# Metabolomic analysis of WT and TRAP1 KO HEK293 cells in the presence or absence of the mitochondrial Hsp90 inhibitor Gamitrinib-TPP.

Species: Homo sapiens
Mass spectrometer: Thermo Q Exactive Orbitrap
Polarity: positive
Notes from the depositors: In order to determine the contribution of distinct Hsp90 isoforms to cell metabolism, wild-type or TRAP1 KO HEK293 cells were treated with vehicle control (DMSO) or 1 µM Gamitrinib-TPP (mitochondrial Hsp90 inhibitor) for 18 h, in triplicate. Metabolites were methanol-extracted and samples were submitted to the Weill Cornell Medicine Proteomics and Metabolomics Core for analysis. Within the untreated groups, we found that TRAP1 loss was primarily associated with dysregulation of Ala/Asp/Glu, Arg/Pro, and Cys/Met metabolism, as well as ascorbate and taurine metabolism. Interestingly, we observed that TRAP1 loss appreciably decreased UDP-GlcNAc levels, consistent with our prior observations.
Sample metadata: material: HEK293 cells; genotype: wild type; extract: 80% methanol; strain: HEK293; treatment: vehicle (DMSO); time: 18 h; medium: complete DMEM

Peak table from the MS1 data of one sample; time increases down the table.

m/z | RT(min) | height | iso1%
328.012 | 11.98 | 1.9e4 | -
148.097 | 11.98 | 1.9e4 | -
307.026 | 11.98 | 1.8e4 | -
149.081 | 11.98 | 1.7e4 | -
228.027 | 12.00 | 2.5e5 | 8
190.071 | 12.00 | 2.2e5 | -
219.097 | 12.00 | 2.0e5 | -
292.102 | 12.00 | 1.3e5 | 14
393.297 | 12.00 | 5.9e4 | 31
188.176 | 12.00 | 5.0e4 | -
79.990 | 12.00 | 4.4e4 | -
291.155 | 12.00 | 3.8e4 | -
297.034 | 12.00 | 3.5e4 | -
413.083 | 12.00 | 3.3e4 | -
348.069 | 12.00 | 2.9e4 | -
155.081 | 12.00 | 2.5e4 | -
274.274 | 12.00 | 2.3e4 | -
168.066 | 12.00 | 2.2e4 | -
127.112 | 12.00 | 2.2e4 | -
215.018 | 12.00 | 2.1e4 | -
157.134 | 12.00 | 2.0e4 | -
263.087 | 12.02 | 1.4e5 | 15
275.052 | 12.02 | 1.1e5 | -
241.079 | 12.02 | 6.0e4 | -
329.008 | 12.02 | 5.8e4 | -
156.964 | 12.02 | 5.6e4 | -
301.043 | 12.02 | 5.1e4 | -
140.002 | 12.02 | 3.9e4 | -
209.069 | 12.02 | 2.9e4 | -
403.014 | 12.02 | 2.4e4 | -
216.066 | 12.02 | 2.4e4 | -
129.139 | 12.02 | 2.4e4 | -
197.990 | 12.02 | 1.8e4 | -
492.126 | 12.04 | 1.6e5 | -
332.095 | 12.04 | 1.2e5 | -
271.090 | 12.04 | 4.6e4 | -
185.032 | 12.04 | 2.6e4 | -
319.016 | 12.04 | 2.4e4 | -
204.087 | 12.06 | 1.6e5 | 10
164.055 | 12.06 | 1.4e5 | -
383.116 | 12.06 | 9.5e4 | 16
175.119 | 12.06 | 6.0e4 | -
281.030 | 12.06 | 4.4e4 | -
320.065 | 12.06 | 4.3e4 | -
406.985 | 12.06 | 4.0e4 | -
290.085 | 12.06 | 3.0e4 | -
218.125 | 12.06 | 2.5e4 | -
147.169 | 12.06 | 2.4e4 | -
156.083 | 12.06 | 2.3e4 | -
346.028 | 12.06 | 2.3e4 | -
288.058 | 12.06 | 2.2e4 | -
112.087 | 12.06 | 2.1e4 | -
141.102 | 12.06 | 2.0e4 | -
224.128 | 12.06 | 1.9e4 | -
159.169 | 12.06 | 1.8e4 | -
514.108 | 12.06 | 1.7e4 | -
251.054 | 12.06 | 1.6e4 | -
169.058 | 12.08 | 2.5e5 | -
193.095 | 12.08 | 9.6e4 | -
263.061 | 12.08 | 9.4e4 | -
219.027 | 12.08 | 6.5e4 | -
324.045 | 12.08 | 6.3e4 | -
264.013 | 12.08 | 3.1e4 | -
146.019 | 12.08 | 2.5e4 | -
198.097 | 12.08 | 2.3e4 | -
424.996 | 12.08 | 2.2e4 | -
166.054 | 12.08 | 2.0e4 | -
452.880 | 12.08 | 1.7e4 | -
80.948 | 12.10 | 4.9e4 | -
193.002 | 12.10 | 3.0e4 | -
319.161 | 12.10 | 1.9e4 | -
133.097 | 12.10 | 1.9e4 | -
351.938 | 12.10 | 1.7e4 | -
228.037 | 12.12 | 5.4e4 | -
204.134 | 12.12 | 4.6e4 | -
164.136 | 12.12 | 2.4e4 | -
124.024 | 12.12 | 2.0e4 | -
266.173 | 12.12 | 1.8e4 | -
82.945 | 12.12 | 1.7e4 | -
183.975 | 12.12 | 1.7e4 | -
268.103 | 12.14 | 3.6e4 | -
178.059 | 12.14 | 3.5e4 | -
302.063 | 12.14 | 2.8e4 | -
164.930 | 12.14 | 2.8e4 | -
206.027 | 12.14 | 2.6e4 | -
285.043 | 12.14 | 1.9e4 | -
260.053 | 12.16 | 7.8e4 | -
142.948 | 12.16 | 4.8e4 | -
282.035 | 12.16 | 2.8e4 | -
168.946 | 12.16 | 2.3e4 | -
247.004 | 12.16 | 2.0e4 | -
220.925 | 12.16 | 1.9e4 | -
186.995 | 12.16 | 1.7e4 | -
86.024 | 12.16 | 1.6e4 | -
128.953 | 12.19 | 2.3e5 | -
104.992 | 12.19 | 8.5e4 | -
144.928 | 12.19 | 4.8e4 | -
284.085 | 12.19 | 3.3e4 | -
222.005 | 12.19 | 2.8e4 | -
238.967 | 12.19 | 2.1e4 | -
299.121 | 12.19 | 1.7e4 | -
232.140 | 12.21 | 1.8e5 | 9
216.985 | 12.21 | 1.1e5 | -
298.101 | 12.21 | 7.9e4 | -
322.910 | 12.21 | 4.5e4 | -
272.980 | 12.21 | 3.0e4 | -
294.962 | 12.21 | 2.4e4 | -
140.011 | 12.21 | 1.9e4 | -
378.069 | 12.21 | 1.9e4 | -
314.075 | 12.21 | 1.7e4 | -
290.146 | 12.23 | 1.0e5 | -
195.003 | 12.23 | 6.8e4 | -
289.079 | 12.23 | 4.8e4 | -
403.085 | 12.23 | 3.9e4 | -
298.976 | 12.23 | 2.5e4 | -
232.959 | 12.23 | 2.2e4 | -
204.123 | 12.23 | 2.1e4 | -
261.051 | 12.23 | 1.9e4 | -
320.958 | 12.23 | 1.7e4 | -
235.993 | 12.25 | 9.4e4 | -
242.001 | 12.25 | 8.6e4 | -
227.064 | 12.25 | 5.7e4 | -
381.103 | 12.25 | 5.3e4 | -
417.049 | 12.25 | 4.4e4 | -
231.041 | 12.25 | 3.6e4 | -
392.032 | 12.25 | 3.1e4 | -
277.047 | 12.25 | 2.1e4 | -
173.021 | 12.27 | 2.5e5 | -
267.038 | 12.27 | 1.1e5 | -
277.139 | 12.27 | 7.8e4 | -
247.140 | 12.27 | 2.3e4 | -
269.074 | 12.27 | 1.9e4 | -
219.134 | 12.27 | 1.8e4 | -
209.059 | 12.29 | 2.2e5 | -
304.161 | 12.29 | 1.3e5 | 14
239.069 | 12.29 | 9.4e4 | -
255.064 | 12.29 | 9.3e4 | -
431.055 | 12.29 | 9.3e4 | -
214.011 | 12.29 | 7.7e4 | -
417.091 | 12.29 | 4.8e4 | -
453.037 | 12.29 | 3.9e4 | -
289.020 | 12.29 | 3.2e4 | -
267.097 | 12.29 | 3.1e4 | -
373.085 | 12.29 | 2.3e4 | -
428.020 | 12.29 | 2.3e4 | -
171.138 | 12.29 | 1.7e4 | -
237.996 | 12.31 | 2.0e5 | -
312.002 | 12.31 | 1.2e5 | -
409.073 | 12.31 | 9.1e4 | -
406.038 | 12.31 | 5.9e4 | -
478.074 | 12.31 | 5.3e4 | -
262.140 | 12.31 | 5.1e4 | -
180.087 | 12.31 | 4.4e4 | -
541.109 | 12.31 | 2.9e4 | -
150.112 | 12.31 | 2.3e4 | -
206.085 | 12.31 | 2.3e4 | -
228.098 | 12.31 | 2.3e4 | -
263.028 | 12.31 | 2.1e4 | -
136.048 | 12.33 | 1.3e5 | -
187.071 | 12.33 | 9.9e4 | -
191.066 | 12.33 | 8.1e4 | -
505.027 | 12.33 | 7.8e4 | -
142.026 | 12.33 | 7.3e4 | -
703.161 | 12.33 | 2.9e4 | -
698.053 | 12.33 | 2.9e4 | -
280.103 | 12.33 | 2.9e4 | -
227.125 | 12.33 | 2.6e4 | -
158.045 | 12.33 | 2.3e4 | -
445.142 | 12.33 | 2.3e4 | -
384.057 | 12.33 | 2.3e4 | -
259.092 | 12.33 | 2.0e4 | -
456.092 | 12.35 | 1.5e5 | 14
467.043 | 12.35 | 1.0e5 | -
140.107 | 12.35 | 5.0e4 | -
716.063 | 12.35 | 4.4e4 | -
220.082 | 12.35 | 4.2e4 | -
646.148 | 12.35 | 3.9e4 | -
88.021 | 12.35 | 3.4e4 | -
228.232 | 12.35 | 2.6e4 | -
449.032 | 12.35 | 2.5e4 | -
184.087 | 12.35 | 2.0e4 | -
176.055 | 12.37 | 1.4e5 | -
261.120 | 12.37 | 7.9e4 | -
678.078 | 12.37 | 7.6e4 | -
276.155 | 12.37 | 7.0e4 | -
170.058 | 12.37 | 6.6e4 | -
761.614 | 12.37 | 5.3e4 | -
889.113 | 12.37 | 4.7e4 | -
434.162 | 12.37 | 4.5e4 | -
315.058 | 12.37 | 3.8e4 | -
869.096 | 12.37 | 3.7e4 | -
730.161 | 12.37 | 2.9e4 | -
720.076 | 12.37 | 2.7e4 | -
235.022 | 12.37 | 2.7e4 | -
353.062 | 12.37 | 2.6e4 | -
519.179 | 12.37 | 2.2e4 | -
173.165 | 12.37 | 2.1e4 | -
700.058 | 12.37 | 2.1e4 | -
154.123 | 12.37 | 2.0e4 | -
72.898 | 12.37 | 1.8e4 | -
